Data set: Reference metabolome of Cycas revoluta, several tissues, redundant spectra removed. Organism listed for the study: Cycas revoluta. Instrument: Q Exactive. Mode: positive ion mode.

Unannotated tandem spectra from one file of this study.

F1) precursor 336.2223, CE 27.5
(55.0549 0.01), (60.8895 0.01), (67.0551 0.03), (68.8890 0.01), (73.9225 0.01),
(79.0548 0.02), (93.0705 0.01), (107.0854 0.02), (321.9363 0.01), (336.2206 1.00)

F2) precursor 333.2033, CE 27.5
(55.9363 0.01), (92.0881 0.01), (136.1197 0.01), (315.1927 0.27), (333.2030 1.00)

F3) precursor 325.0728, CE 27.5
(119.0188 0.08), (137.0293 0.02), (177.0090 0.19), (217.0401 0.04), (219.0194 0.34),
(234.9991 0.08), (243.0185 0.06), (253.0098 0.03), (258.9991 0.14), (260.0459 0.04),
(261.0298 1.00), (262.0305 0.02), (277.0097 0.18), (282.9991 0.20), (284.0453 0.03),
(301.0096 0.45), (302.0114 0.04), (302.0561 0.14), (319.0197 0.03)

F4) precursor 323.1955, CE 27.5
(55.8930 0.01), (81.0704 0.02), (92.0863 0.03), (189.9189 0.01), (195.0559 0.01),
(320.8762 0.02), (323.1954 1.00)

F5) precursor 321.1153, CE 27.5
(56.0500 0.01), (84.0451 0.01), (87.0441 0.01), (321.1149 1.00)

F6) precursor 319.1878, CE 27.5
(57.0707 0.05), (70.0657 0.05), (79.0549 0.04), (81.0705 0.06), (85.9168 0.03),
(116.9863 0.05), (189.0530 0.05), (193.0493 0.06), (194.0702 0.03), (256.2625 0.07),
(319.1879 1.00)

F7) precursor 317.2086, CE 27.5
(74.0511 0.01), (90.8677 0.01), (119.1525 0.01), (163.0072 0.01), (220.2544 0.01),
(317.2083 1.00)

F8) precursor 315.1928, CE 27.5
(60.9911 0.01), (98.9754 0.02), (116.9854 0.01), (140.1564 0.01), (315.1924 1.00)

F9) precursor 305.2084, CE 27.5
(67.0548 0.01), (81.0703 0.02), (91.0547 0.02), (181.2218 0.01), (305.2083 1.00)

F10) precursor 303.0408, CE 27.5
(101.0089 0.02), (119.0189 0.11), (137.0293 0.03), (177.0092 0.23), (178.0099 0.04),
(217.0406 0.05), (219.0197 0.34), (220.0209 0.08), (243.0188 0.06), (256.9658 0.08),
(261.0300 1.00), (262.0313 0.22), (274.9757 0.04), (279.9833 0.02)

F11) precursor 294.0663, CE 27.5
(62.9400 0.06), (68.0645 0.06), (294.0659 1.00)

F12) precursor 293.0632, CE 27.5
(51.1734 0.02), (57.1049 0.02), (89.6276 0.02), (92.0931 0.02), (287.5275 0.03),
(293.0630 1.00)

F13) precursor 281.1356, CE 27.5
(50.9065 0.01), (55.0550 0.03), (56.9657 0.02), (57.0551 0.01), (57.0705 0.01),
(67.0549 0.02), (79.0548 0.02), (81.0705 0.03), (83.0858 0.02), (92.0871 0.04),
(93.0704 0.03), (98.9758 0.04), (116.9861 0.03), (134.9971 0.02), (136.0759 0.02),
(138.0911 0.04), (149.0235 0.02), (150.0267 0.03), (151.0279 0.02), (281.1357 1.00)

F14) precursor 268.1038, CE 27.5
(136.0616 1.00), (268.1035 0.05)

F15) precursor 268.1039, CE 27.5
(136.0617 1.00), (268.1034 0.05)

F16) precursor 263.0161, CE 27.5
(84.0448 0.61), (230.8366 0.15), (254.8871 0.15), (263.0155 1.00)

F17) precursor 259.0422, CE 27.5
(60.0781 0.02), (84.0813 0.02), (98.9754 0.03), (116.9862 0.03), (163.8177 0.02),
(183.0247 0.02), (259.0418 1.00)

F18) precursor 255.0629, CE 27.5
(52.9102 0.10), (112.8959 0.18), (168.0391 0.12), (224.9670 0.13), (255.0626 1.00)

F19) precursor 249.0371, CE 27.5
(65.0206 0.11), (65.0240 0.09), (116.0097 0.10), (119.0186 0.18), (125.8618 0.10),
(146.0812 0.56), (198.1120 0.11), (249.0367 1.00)

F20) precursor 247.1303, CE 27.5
(56.9655 0.01), (67.0546 0.01), (78.0634 0.01), (95.0858 0.01), (99.9711 0.01),
(105.0700 0.02), (107.0857 0.01), (148.1201 0.01), (247.1300 1.00)

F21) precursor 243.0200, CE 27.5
(101.0086 0.08), (119.0190 0.57), (134.9985 0.04), (137.0294 0.21), (142.0345 0.05),
(153.0094 0.03), (158.9986 0.04), (160.0454 0.10), (177.0092 1.00), (178.0099 0.03),
(178.0557 0.05), (195.0197 0.03), (201.0087 0.03), (217.0402 0.12), (219.0197 0.98),
(220.0202 0.05), (225.0089 0.03), (243.0186 0.11)

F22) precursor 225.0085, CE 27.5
(101.0086 0.18), (119.0191 1.00), (137.0294 0.32), (142.0349 0.34), (160.0453 0.12),
(161.0293 0.10), (179.0398 0.23), (202.0554 0.02)

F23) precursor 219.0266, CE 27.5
(50.6772 0.39), (64.2506 0.41), (82.6695 0.40), (92.0934 0.51), (92.8801 0.44),
(219.0261 1.00)

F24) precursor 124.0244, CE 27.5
(101.0086 0.18), (101.0252 0.03), (119.0190 1.00)

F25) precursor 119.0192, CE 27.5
(83.0147 0.01), (101.0086 0.18), (101.0256 0.06), (119.0190 1.00)

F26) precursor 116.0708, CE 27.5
(70.0658 1.00), (116.0707 0.22)

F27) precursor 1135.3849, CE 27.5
(85.0289 0.06), (97.0286 0.02), (121.0284 0.06), (256.0720 0.04), (271.0600 0.05),
(283.0596 0.45), (284.0674 0.27), (295.0597 0.18), (297.0752 0.09), (309.0746 0.04),
(313.0702 1.00), (323.0902 0.12), (325.0700 0.03), (337.0699 0.20), (343.0813 0.05),
(351.0856 0.05), (367.0807 0.12), (379.0806 0.08), (397.0913 0.22), (415.1015 0.24),
(433.1123 0.30), (595.1650 0.69)

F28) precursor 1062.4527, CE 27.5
(91.0546 0.08), (119.0492 0.08), (129.0697 0.05), (137.0595 0.36), (149.0596 0.06),
(151.0752 0.54), (157.0646 0.05), (161.0594 0.05), (163.0750 0.11), (167.0852 0.05),
(189.0907 0.19), (195.0802 0.11), (221.0955 0.05), (223.0748 0.06), (227.1062 0.19),
(253.0853 0.08), (253.1217 0.09), (255.1010 0.19), (285.1115 0.13), (287.1271 0.34),
(313.1428 0.19), (331.1533 1.00)

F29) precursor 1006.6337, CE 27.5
(71.0736 0.02), (86.0969 0.32), (98.9843 0.03), (104.1073 0.04), (124.9998 0.23),
(184.0731 1.00), (522.3544 0.19)
